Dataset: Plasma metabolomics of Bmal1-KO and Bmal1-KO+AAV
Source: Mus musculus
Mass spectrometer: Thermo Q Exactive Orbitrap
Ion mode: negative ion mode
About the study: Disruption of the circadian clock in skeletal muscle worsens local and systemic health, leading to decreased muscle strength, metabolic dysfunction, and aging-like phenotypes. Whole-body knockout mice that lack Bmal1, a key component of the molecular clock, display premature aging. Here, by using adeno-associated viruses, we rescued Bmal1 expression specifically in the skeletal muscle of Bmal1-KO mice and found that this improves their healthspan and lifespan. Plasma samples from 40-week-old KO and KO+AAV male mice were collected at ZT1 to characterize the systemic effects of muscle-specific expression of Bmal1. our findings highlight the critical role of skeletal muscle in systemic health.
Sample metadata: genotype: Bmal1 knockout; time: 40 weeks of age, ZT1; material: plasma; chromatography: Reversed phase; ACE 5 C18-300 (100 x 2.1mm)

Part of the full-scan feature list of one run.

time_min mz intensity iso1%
9.80 190.928 4.0e5 3
9.80 146.938 3.7e5 -
9.80 273.170 1.3e5 15
9.81 194.046 1.6e5 18
9.82 273.034 2.0e5 15
9.83 473.145 1.7e5 28
9.83 407.207 7.9e4 27
9.84 389.124 1.0e5 22
9.85 512.268 2.0e5 28
9.85 329.103 9.6e4 20
9.86 229.017 3.7e5 10
9.86 224.093 2.0e5 12
9.86 272.096 5.6e5 13
9.87 212.020 1.2e5 -
9.88 171.102 3.3e5 -
9.88 391.212 2.0e5 26
9.88 266.101 8.0e4 11
9.89 389.031 2.5e5 18
9.89 227.090 3.7e5 10
9.89 200.129 1.6e5 13
9.93 273.170 2.0e5 15
9.94 259.097 8.4e4 18
9.96 269.175 1.0e5 17
9.96 909.462 1.1e5 82
9.97 257.176 1.2e5 18
9.98 279.090 2.2e5 14
9.98 242.943 1.6e5 -
10.01 213.113 1.3e5 14
10.01 229.144 1.6e5 14
10.02 786.912 2.6e5 92
10.02 245.012 3.9e5 11
10.03 185.118 1.4e5 11
10.03 223.095 2.3e5 12
10.03 215.009 1.3e5 10
10.03 242.139 1.1e5 16
10.03 129.976 1.1e5 -
10.04 309.101 1.9e5 18
10.04 303.127 8.0e4 17
10.04 174.002 7.8e4 -
10.04 224.999 7.8e4 -
